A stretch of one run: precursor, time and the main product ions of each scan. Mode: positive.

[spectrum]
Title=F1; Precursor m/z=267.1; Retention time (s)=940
M/Z	RA [%]
183.1	6
206.9	5
210.9	12
222.9	4
229.2	4
232.4	5
239.0	8
249.0	100
249.9	7
252.5	40

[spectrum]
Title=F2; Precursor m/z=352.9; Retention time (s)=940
M/Z	RA [%]
142.8	12
185.3	13
226.9	14
243.0	11
263.2	12
281.1	16
299.4	87
317.1	46
334.5	31
335.2	100

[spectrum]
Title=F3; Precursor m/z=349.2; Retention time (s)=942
M/Z	RA [%]
248.0	13
254.4	18
256.1	16
257.2	18
273.2	11
275.1	18
313.1	22
317.2	100
331.0	98
332.2	10

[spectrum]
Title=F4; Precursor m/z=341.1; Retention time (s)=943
M/Z	RA [%]
144.8	5
237.2	5
276.4	9
290.9	11
308.2	9
308.9	100
322.8	93

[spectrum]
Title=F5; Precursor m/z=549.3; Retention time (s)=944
M/Z	RA [%]
275.2	15
365.2	12
393.3	12
407.3	14
415.3	14
429.2	14
479.3	12
495.4	17
513.3	100
531.3	86

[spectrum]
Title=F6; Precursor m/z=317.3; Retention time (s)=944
M/Z	RA [%]
133.1	6
174.1	10
227.0	10
258.2	11
259.1	9
275.1	10
276.2	41
281.0	100
299.1	33
300.2	6

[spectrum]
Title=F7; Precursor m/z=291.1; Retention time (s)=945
M/Z	RA [%]
93.0	11
130.8	12
174.8	23
188.9	16
208.9	11
219.0	26
227.1	17
239.9	15
255.3	45
273.1	100

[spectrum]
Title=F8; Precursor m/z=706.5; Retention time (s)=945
M/Z	RA [%]
419.2	21
420.2	8
444.2	8
506.3	22
619.3	40
620.4	13
644.4	7
661.8	7
662.5	100
663.4	35

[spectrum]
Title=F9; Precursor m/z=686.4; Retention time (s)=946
M/Z	RA [%]
649.3	24
650.3	9
667.3	100
668.3	23

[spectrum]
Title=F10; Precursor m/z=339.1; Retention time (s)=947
M/Z	RA [%]
142.7	100
306.9	17
320.7	24

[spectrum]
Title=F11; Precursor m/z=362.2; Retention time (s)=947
M/Z	RA [%]
208.1	4
226.1	9
244.2	15
280.2	25
290.1	11
326.0	100
344.1	5

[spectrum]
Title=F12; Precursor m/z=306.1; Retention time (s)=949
M/Z	RA [%]
123.0	18
141.0	9
147.8	17
151.0	9
184.0	20
202.0	52
270.2	9
288.1	100
289.2	7
297.3	12

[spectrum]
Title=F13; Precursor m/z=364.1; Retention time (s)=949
M/Z	RA [%]
226.1	8
228.2	7
244.1	13
246.1	14
251.1	6
276.4	7
282.0	47
290.1	23
326.0	93
328.0	100

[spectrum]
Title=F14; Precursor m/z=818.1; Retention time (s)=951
M/Z	RA [%]
576.4	25
680.8	34
715.3	17
758.0	26
781.1	22
782.3	16
785.1	79
786.3	27
799.1	45
799.9	100

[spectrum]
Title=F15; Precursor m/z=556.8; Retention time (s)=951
M/Z	RA [%]
421.0	100
488.3	12
488.9	37
496.0	17
512.5	16
520.5	15
524.3	33
525.3	27
538.3	71
539.2	35

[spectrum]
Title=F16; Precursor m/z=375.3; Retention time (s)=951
M/Z	RA [%]
239.0	24
271.1	76
295.1	48
320.1	23
333.1	30
343.2	94
348.1	25
357.1	100
358.2	24
375.1	71

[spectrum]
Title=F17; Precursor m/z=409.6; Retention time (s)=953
M/Z	RA [%]
273.2	100
309.9	4
341.0	23
349.2	8
373.1	7
381.5	4
391.2	19
392.2	8
401.1	5

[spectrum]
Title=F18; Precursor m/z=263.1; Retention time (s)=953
M/Z	RA [%]
144.9	28
149.0	41
171.2	27
193.1	48
203.1	37
207.0	48
221.0	61
231.0	53
234.3	34
245.2	100

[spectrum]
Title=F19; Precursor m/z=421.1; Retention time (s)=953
M/Z	RA [%]
137.8	16
155.8	69
157.0	9
164.8	8
308.3	8
341.3	100
353.1	19
358.4	8
402.3	9
403.1	12

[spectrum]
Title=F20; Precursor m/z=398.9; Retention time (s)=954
M/Z	RA [%]
142.9	22
251.1	60
259.2	31
354.8	30
360.2	54
366.2	32
367.1	33
380.2	74
381.2	100
399.3	71

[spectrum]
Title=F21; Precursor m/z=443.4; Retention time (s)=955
M/Z	RA [%]
142.8	90
323.1	19
363.2	100
364.2	14
399.2	80
400.2	30
413.2	8
443.3	84

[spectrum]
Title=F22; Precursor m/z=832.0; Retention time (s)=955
M/Z	RA [%]
597.2	16
603.1	16
750.7	21
781.7	21
795.2	69
796.4	14
799.1	15
812.4	15
813.3	100
814.2	33

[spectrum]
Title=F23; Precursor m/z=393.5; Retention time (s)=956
M/Z	RA [%]
188.3	16
357.2	100
358.2	25
361.2	33
362.3	19
375.0	52
376.3	33
377.1	38
378.1	30
393.4	30

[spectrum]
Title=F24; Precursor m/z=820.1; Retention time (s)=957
M/Z	RA [%]
340.0	7
453.1	27
454.2	28
566.3	62
567.2	100

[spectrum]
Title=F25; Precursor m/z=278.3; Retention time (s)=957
M/Z	RA [%]
180.3	20
202.0	18
205.6	17
221.2	18
239.9	35
241.5	27
243.2	81
250.2	40
260.1	39
261.1	100

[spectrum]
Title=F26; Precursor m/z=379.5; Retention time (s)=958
M/Z	RA [%]
209.0	90
254.8	56
262.5	86
276.8	38
293.5	51
343.0	65
344.1	37
348.0	58
361.1	100
365.1	37

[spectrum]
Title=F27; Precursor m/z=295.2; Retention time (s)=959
M/Z	RA [%]
158.8	54
231.0	14
251.5	4
260.2	7
262.9	100
276.8	74
278.2	5

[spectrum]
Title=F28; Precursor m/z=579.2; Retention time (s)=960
M/Z	RA [%]
341.1	12
353.1	100
561.0	73

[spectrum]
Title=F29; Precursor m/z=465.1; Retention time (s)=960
M/Z	RA [%]
219.1	10
264.0	9
265.1	21
385.3	100
419.0	10
421.0	16
433.3	13
437.4	8
447.3	56
456.6	8

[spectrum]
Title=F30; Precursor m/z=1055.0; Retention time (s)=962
M/Z	RA [%]
637.5	33
706.1	50
706.8	100
737.3	38
830.1	67
896.6	40
1012.2	32
1036.5	40
1037.2	53
1037.8	37

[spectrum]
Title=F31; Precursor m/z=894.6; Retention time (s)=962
M/Z	RA [%]
527.0	11
600.5	18
637.2	12
699.1	39
745.5	10
747.2	10
762.2	11
765.1	12
876.1	21
877.2	100

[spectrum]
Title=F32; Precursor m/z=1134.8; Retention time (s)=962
M/Z	RA [%]
536.3	15
553.4	10
813.0	10
907.6	23
961.2	44
1091.8	66
1099.4	19
1104.7	18
1116.1	100
1116.9	33

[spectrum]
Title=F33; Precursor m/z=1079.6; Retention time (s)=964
M/Z	RA [%]
673.4	37
674.4	64
771.4	42
921.5	47
1030.5	100
1031.5	31
1042.5	93
1043.5	26
1048.5	81
1060.4	86

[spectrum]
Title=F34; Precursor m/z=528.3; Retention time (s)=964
M/Z	RA [%]
263.9	21
372.2	100
438.9	26
457.5	20
484.2	23
486.2	21
496.0	26
497.2	28
510.3	42
518.5	28

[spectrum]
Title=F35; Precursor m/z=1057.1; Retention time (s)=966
M/Z	RA [%]
318.0	39
325.9	20
631.2	69
632.1	98
730.2	15
731.0	35
738.0	59
739.2	100
926.3	18
927.0	63

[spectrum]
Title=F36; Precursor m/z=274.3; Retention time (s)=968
M/Z	RA [%]
82.8	41
84.8	100
96.9	22
195.8	15
199.6	21
200.4	21
204.1	22
238.1	79
245.5	19
256.2	31

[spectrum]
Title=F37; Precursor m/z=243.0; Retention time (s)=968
M/Z	RA [%]
132.9	88
158.8	53
169.1	46
173.1	100
177.1	39
187.0	97
201.5	39
207.2	38
215.1	49
225.1	68

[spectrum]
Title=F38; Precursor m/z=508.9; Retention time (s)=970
M/Z	RA [%]
195.0	9
300.1	7
360.0	41
361.2	6
429.2	8
448.1	100
449.3	25
490.0	6

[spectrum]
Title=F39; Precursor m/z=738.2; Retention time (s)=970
M/Z	RA [%]
313.8	21
397.0	59
425.1	49
591.1	50
601.2	74
602.1	26
608.5	19
609.3	100
688.1	21
719.3	47

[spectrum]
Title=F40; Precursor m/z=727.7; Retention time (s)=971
M/Z	RA [%]
539.4	51
627.5	47
648.7	48
653.3	100
667.5	66
669.1	69
684.7	51
692.1	52
695.2	56
710.5	64

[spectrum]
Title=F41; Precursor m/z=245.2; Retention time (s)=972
M/Z	RA [%]
204.3	8
209.2	5
212.8	5
217.1	9
224.2	11
227.0	14
228.2	100
232.3	7
237.2	5

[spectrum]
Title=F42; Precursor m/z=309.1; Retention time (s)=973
M/Z	RA [%]
195.0	94
226.7	8
227.4	4
254.2	7
263.0	6
272.9	5
276.6	100
291.0	28

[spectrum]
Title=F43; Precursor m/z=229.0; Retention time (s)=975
M/Z	RA [%]
105.0	11
107.8	100
130.0	9
145.1	12
151.0	72
172.9	43
182.9	10
199.1	10
211.1	17
219.5	9

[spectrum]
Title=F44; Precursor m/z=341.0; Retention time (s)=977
M/Z	RA [%]
145.0	5
147.2	4
205.1	5
249.2	4
276.5	10
304.9	4
308.7	100
323.0	48

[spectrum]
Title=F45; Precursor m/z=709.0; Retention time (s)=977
M/Z	RA [%]
499.1	7
566.9	13
580.0	5
581.0	15
627.0	100
628.0	26
629.0	5

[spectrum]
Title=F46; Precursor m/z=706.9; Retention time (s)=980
M/Z	RA [%]
499.1	6
567.0	14
579.0	18
587.4	6
627.0	100
662.4	7

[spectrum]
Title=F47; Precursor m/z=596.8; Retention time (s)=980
M/Z	RA [%]
345.8	6
364.0	9
417.1	31
418.2	6
507.0	100
507.9	23
517.4	7
578.0	12
578.9	8
579.5	8

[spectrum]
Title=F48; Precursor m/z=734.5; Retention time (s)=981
M/Z	RA [%]
354.3	26
613.1	40
648.0	65
655.1	27
698.8	27
699.6	32
703.1	37
715.3	83
716.3	100
717.3	55

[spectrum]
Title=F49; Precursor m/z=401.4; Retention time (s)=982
M/Z	RA [%]
251.1	25
369.0	8
373.3	8
383.1	100
384.2	13
401.5	5

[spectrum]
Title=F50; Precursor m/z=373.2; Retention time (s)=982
M/Z	RA [%]
268.2	33
269.2	54
270.2	100

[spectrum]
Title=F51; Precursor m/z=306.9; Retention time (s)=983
M/Z	RA [%]
162.9	14
177.0	15
194.9	86
260.0	34
265.2	37
271.1	15
274.2	33
274.9	100
288.7	51
289.3	59

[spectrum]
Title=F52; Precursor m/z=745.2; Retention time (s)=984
M/Z	RA [%]
391.3	31
487.6	30
633.1	58
665.5	64
685.3	29
686.3	50
700.8	40
713.4	32
726.1	100
727.1	85

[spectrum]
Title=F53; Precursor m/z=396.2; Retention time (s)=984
M/Z	RA [%]
150.9	38
161.0	13
169.0	9
179.0	23
196.8	52
228.8	52
346.9	13
360.2	24
377.4	11
378.6	100

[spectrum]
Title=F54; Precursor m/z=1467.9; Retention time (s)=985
M/Z	RA [%]
483.1	13
816.4	13
869.4	20
1044.4	100
1144.7	13
1240.9	26
1242.6	14
1256.6	28
1310.4	14
1330.8	19

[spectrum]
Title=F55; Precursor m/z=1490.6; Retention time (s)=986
M/Z	RA [%]
1135.6	5
1153.5	100
1171.4	9
1281.5	51
1282.5	23
1298.9	8
1299.6	75
1472.5	6

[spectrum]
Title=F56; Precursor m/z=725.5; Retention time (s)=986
M/Z	RA [%]
385.1	57
395.2	48
540.2	43
563.3	44
572.3	39
589.2	44
605.0	40
690.3	43
692.7	100
706.4	57

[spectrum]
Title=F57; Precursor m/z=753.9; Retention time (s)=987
M/Z	RA [%]
640.1	7
649.3	10
674.9	18
680.8	100
713.9	8
736.1	21
745.1	4

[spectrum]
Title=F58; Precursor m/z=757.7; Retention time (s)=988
M/Z	RA [%]
588.2	22
652.2	28
653.0	30
661.3	27
662.0	20
684.0	100
684.9	19
725.9	21
739.0	41
748.0	22

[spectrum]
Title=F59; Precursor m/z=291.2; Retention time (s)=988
M/Z	RA [%]
147.0	14
149.0	5
151.1	7
160.9	4
163.1	8
227.1	8
248.6	5
249.2	77
255.0	20
273.1	100

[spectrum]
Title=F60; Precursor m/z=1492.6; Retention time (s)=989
M/Z	RA [%]
1153.5	43
1154.5	100
1155.6	29
1172.5	7
1281.6	23
1282.6	62
1283.6	46
1299.6	47
1300.5	88
1301.5	27

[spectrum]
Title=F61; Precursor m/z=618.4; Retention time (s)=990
M/Z	RA [%]
386.1	36
387.2	7
452.2	100
453.2	19
468.2	8
529.3	75
530.2	29
546.2	17
547.2	45
548.2	12

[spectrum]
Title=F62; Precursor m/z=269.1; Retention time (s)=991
M/Z	RA [%]
80.8	32
94.8	94
95.8	72
96.9	26
108.9	33
109.9	54
123.8	40
155.0	48
211.9	100
251.1	96

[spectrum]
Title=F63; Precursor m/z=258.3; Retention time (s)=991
M/Z	RA [%]
75.8	38
87.9	6
240.1	100
241.1	40

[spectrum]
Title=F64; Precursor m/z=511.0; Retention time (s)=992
M/Z	RA [%]
199.0	29
325.2	100
370.2	30
393.2	29
451.2	20
475.2	25
479.4	33
492.1	62
492.9	21
493.5	39

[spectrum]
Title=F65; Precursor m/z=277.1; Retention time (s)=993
M/Z	RA [%]
120.9	19
149.1	23
163.0	18
175.0	26
207.1	46
217.1	22
221.1	41
231.2	23
241.2	42
259.2	100

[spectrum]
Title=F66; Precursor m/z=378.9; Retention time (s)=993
M/Z	RA [%]
166.7	35
208.5	30
253.1	32
275.8	100
359.8	64
360.9	32
365.4	27
370.3	27
373.0	29
378.8	31

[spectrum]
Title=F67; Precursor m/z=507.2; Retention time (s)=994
M/Z	RA [%]
176.9	18
194.9	98
269.0	9
313.1	20
353.2	6
415.3	35
489.1	100

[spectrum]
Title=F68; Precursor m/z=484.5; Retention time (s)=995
M/Z	RA [%]
261.2	21
371.0	18
423.1	16
434.9	32
445.9	25
452.3	58
456.3	35
466.3	100
467.3	47
484.2	66

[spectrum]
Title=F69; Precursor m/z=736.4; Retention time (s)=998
M/Z	RA [%]
451.4	49
589.2	57
656.3	68
673.1	72
700.0	73
701.1	84
703.2	100
717.1	84
718.1	58
719.2	66

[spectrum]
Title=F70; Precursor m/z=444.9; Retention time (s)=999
M/Z	RA [%]
303.2	37
349.3	49
365.6	42
385.1	64
406.4	42
409.0	91
412.1	30
413.1	64
426.3	100
427.3	74

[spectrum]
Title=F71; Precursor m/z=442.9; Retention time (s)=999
M/Z	RA [%]
308.2	39
383.1	33
399.3	51
407.3	30
410.0	44
415.4	100
416.6	45
420.1	65
424.2	73
425.2	95

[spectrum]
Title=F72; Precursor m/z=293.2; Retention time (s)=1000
M/Z	RA [%]
149.1	14
159.0	16
161.0	13
177.0	56
257.3	19
260.9	8
275.1	100

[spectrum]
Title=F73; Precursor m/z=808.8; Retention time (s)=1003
M/Z	RA [%]
599.0	4
666.9	14
667.9	4
726.8	100
727.9	37
728.9	6

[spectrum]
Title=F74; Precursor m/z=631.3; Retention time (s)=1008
M/Z	RA [%]
403.2	5
421.1	8
447.1	14
514.4	4
542.3	100
543.2	31
559.3	18
573.2	14

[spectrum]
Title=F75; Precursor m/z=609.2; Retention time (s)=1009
M/Z	RA [%]
356.1	6
492.1	10
496.1	11
510.2	7
520.1	100
524.1	10

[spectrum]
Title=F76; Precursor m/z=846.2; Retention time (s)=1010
M/Z	RA [%]
427.9	28
472.4	37
583.4	32
709.1	66
709.7	61
773.1	25
802.3	46
805.5	36
809.2	27
827.3	100

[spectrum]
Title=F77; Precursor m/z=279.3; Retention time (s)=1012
M/Z	RA [%]
94.8	35
108.8	31
122.9	38
137.0	30
165.1	28
195.1	32
204.9	53
209.1	34
243.2	58
261.1	100

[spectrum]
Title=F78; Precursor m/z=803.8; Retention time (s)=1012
M/Z	RA [%]
485.9	61
486.9	68
544.9	47
545.8	78
546.7	68
605.5	100
606.7	55
664.5	36
665.6	93
725.5	81

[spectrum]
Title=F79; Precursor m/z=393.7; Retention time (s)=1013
M/Z	RA [%]
169.9	79
187.9	59
290.1	51
358.1	30
361.1	37
361.9	42
375.2	36
377.1	100
377.8	37
394.0	28

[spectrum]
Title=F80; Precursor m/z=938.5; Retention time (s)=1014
M/Z	RA [%]
509.2	8
580.4	15
651.3	17
691.4	25
692.5	8
707.4	14
735.4	100
736.4	34
808.3	40
809.5	18

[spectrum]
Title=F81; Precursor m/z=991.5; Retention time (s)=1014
M/Z	RA [%]
654.3	27
838.4	46
860.3	41
864.3	46
905.4	100
906.5	34
963.4	89
964.5	38
973.4	65
974.6	33

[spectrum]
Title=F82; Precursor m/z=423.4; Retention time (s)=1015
M/Z	RA [%]
295.8	21
355.2	17
367.1	29
385.4	28
387.4	32
389.9	23
392.3	16
405.2	100
406.1	41
423.2	20

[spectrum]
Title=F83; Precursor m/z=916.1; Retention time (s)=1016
M/Z	RA [%]
501.1	69
553.1	39
600.2	100
711.3	44
713.2	73
762.0	30
779.3	31
865.1	30
866.6	79
884.3	33

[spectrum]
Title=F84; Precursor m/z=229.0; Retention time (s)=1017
M/Z	RA [%]
107.8	100
108.9	12
130.0	22
151.0	63
159.0	13
170.6	10
172.9	20
193.2	15
210.9	13
219.3	17

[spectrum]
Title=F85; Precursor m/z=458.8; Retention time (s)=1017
M/Z	RA [%]
204.1	100
339.0	28
367.1	16
398.3	39
423.0	33
426.2	48
427.2	25
440.3	38
442.4	27
458.4	27

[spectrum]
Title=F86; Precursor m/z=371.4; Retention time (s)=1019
M/Z	RA [%]
251.2	16
268.2	100
328.2	5
356.3	93
357.3	23

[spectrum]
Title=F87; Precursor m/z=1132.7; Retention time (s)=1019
M/Z	RA [%]
673.4	74
674.4	29
779.5	58
780.5	23
975.4	88
976.5	45
1102.5	67
1103.5	39
1114.5	100
1115.6	58

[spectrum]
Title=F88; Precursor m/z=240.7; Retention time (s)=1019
M/Z	RA [%]
80.8	20
145.0	28
146.9	36
171.4	30
180.8	34
185.0	23
196.2	19
208.8	26
223.2	32
226.1	100

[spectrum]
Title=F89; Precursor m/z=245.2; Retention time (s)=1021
M/Z	RA [%]
175.0	31
194.8	31
200.1	24
208.1	22
217.1	20
227.0	40
229.1	33
230.3	26
231.0	32
236.1	100

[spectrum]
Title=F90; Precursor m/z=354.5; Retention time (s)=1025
M/Z	RA [%]
102.9	21
142.9	100
144.7	21
174.6	48
298.1	14
299.1	15
318.3	17
333.6	19
336.0	43
336.9	22

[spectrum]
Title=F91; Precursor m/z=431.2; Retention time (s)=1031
M/Z	RA [%]
158.8	100
230.4	10
294.8	13
313.2	5
326.3	7
337.2	34
354.1	8
413.1	75
422.8	8
431.2	11

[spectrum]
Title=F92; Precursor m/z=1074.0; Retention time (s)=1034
M/Z	RA [%]
703.1	32
713.5	56
885.3	28
891.0	52
906.5	38
936.9	59
972.5	43
984.3	39
1037.2	100
1055.5	26

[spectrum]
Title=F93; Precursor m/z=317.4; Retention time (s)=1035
M/Z	RA [%]
106.8	25
201.1	27
221.0	31
257.0	27
260.5	36
261.2	25
267.1	25
271.1	44
285.2	38
299.3	100

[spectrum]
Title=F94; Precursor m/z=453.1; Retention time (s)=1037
M/Z	RA [%]
227.2	6
348.2	11
366.2	51
391.4	5
434.7	8
435.4	100

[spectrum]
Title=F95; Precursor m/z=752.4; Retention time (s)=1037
M/Z	RA [%]
577.0	42
669.9	100
670.9	47
689.2	25
691.2	24
720.3	35
721.1	80
731.0	36
733.3	37
734.3	48

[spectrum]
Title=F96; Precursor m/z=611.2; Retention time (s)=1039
M/Z	RA [%]
475.1	24
537.3	24
538.2	17
539.3	11
549.3	9
565.3	24
567.3	100
568.3	11
579.2	6
593.2	9

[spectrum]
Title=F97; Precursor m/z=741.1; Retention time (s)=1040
M/Z	RA [%]
583.2	16
604.3	17
605.0	100
661.1	19
699.2	49
700.1	20
700.8	12
708.3	16
722.6	31
723.3	31

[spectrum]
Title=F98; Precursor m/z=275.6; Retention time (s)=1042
M/Z	RA [%]
147.1	9
165.0	13
173.0	13
181.0	100
191.0	86
215.1	11
229.1	16
239.1	25
240.1	11
257.1	50

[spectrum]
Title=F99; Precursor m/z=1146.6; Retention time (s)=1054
M/Z	RA [%]
673.4	100
674.5	24
770.4	53
793.4	46
989.5	75
990.6	35
1116.6	65
1117.5	44
1128.5	68
1129.5	46

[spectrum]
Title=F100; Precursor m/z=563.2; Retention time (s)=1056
M/Z	RA [%]
339.0	26
400.5	20
427.2	100
471.1	20
490.8	20
531.2	92
533.3	22
544.7	40
545.4	30
546.4	25

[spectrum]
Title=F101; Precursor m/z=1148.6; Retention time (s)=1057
M/Z	RA [%]
673.4	55
674.4	83
770.4	27
771.4	58
794.4	47
990.6	71
1117.5	100
1118.6	35
1129.5	93
1130.5	32

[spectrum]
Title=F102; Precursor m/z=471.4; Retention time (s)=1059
M/Z	RA [%]
142.8	71
347.1	6
351.2	18
391.2	100
392.3	23

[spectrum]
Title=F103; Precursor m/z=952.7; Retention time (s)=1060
M/Z	RA [%]
523.3	11
540.4	7
594.3	15
595.4	5
665.3	19
666.3	5
705.4	23
706.6	7
749.4	100
750.4	29

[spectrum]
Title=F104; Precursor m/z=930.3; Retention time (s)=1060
M/Z	RA [%]
599.7	14
600.3	12
727.1	100
779.6	4
793.2	11
794.3	4
849.3	18
850.3	6
885.2	4
911.3	5

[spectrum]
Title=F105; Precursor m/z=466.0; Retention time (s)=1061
M/Z	RA [%]
358.6	39
383.2	49
384.3	28
385.2	91
386.2	50
399.6	23
400.9	24
401.7	38
402.4	100
403.1	18

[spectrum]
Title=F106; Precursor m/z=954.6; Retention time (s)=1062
M/Z	RA [%]
523.4	9
524.3	9
595.4	12
665.4	9
666.4	15
705.4	9
706.5	22
749.5	47
750.4	100
751.4	26

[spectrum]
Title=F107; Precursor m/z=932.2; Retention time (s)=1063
M/Z	RA [%]
600.1	14
601.1	22
727.5	53
728.3	100

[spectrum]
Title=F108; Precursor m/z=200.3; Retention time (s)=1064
M/Z	RA [%]
70.7	8
73.7	15
82.8	4
87.8	100
99.9	4
101.9	84
115.9	33
129.9	13
143.9	7
158.1	5

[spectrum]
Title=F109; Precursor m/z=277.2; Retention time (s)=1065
M/Z	RA [%]
99.8	22
100.8	9
139.8	6
140.9	5
152.0	4
177.0	40
178.1	100
194.0	22
195.1	60

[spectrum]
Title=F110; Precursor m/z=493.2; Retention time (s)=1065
M/Z	RA [%]
203.8	15
289.5	43
290.2	14
375.1	17
391.2	69
413.3	100
460.6	20
461.5	11
477.6	26
483.9	52

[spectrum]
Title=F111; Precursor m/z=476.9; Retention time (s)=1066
M/Z	RA [%]
273.7	4
375.2	13
444.7	32
460.7	100

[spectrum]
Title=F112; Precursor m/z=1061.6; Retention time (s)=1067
M/Z	RA [%]
673.4	100
699.4	36
770.4	56
904.5	57
1013.5	91
1014.6	48
1025.5	39
1031.5	64
1043.4	97
1044.5	37

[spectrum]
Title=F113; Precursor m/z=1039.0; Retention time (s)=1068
M/Z	RA [%]
493.1	23
541.1	14
544.4	15
601.5	31
765.8	26
953.4	40
994.2	26
1002.1	16
1007.2	14
1020.4	100

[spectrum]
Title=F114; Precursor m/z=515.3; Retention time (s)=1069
M/Z	RA [%]
347.2	5
395.2	100
396.3	23
427.2	5
435.3	80
436.4	19

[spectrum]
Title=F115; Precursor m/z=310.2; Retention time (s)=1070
M/Z	RA [%]
99.9	6
149.1	5
175.1	92
192.1	10
228.2	100
274.1	26

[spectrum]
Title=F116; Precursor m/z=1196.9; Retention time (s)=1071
M/Z	RA [%]
369.8	38
438.2	47
742.3	41
771.2	53
877.6	47
994.3	100
1052.1	54
1082.2	66
1091.2	45
1160.3	55

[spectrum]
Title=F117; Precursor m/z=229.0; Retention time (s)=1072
M/Z	RA [%]
100.8	23
107.9	100
129.9	23
132.8	27
151.0	28
159.1	28
173.0	21
193.1	51
211.1	93
220.1	74

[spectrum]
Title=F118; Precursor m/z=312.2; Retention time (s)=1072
M/Z	RA [%]
99.9	6
111.8	4
118.9	5
148.9	7
175.0	96
192.0	14
229.5	10
230.1	100
274.0	27

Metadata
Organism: Hyalidium penicilliforme
Instrument: LTQ Advantage Max spectrometer
Sample: method: LTQ Advantage Max
Dataset: Cyanobacteria, Hyalidium penicilliforme
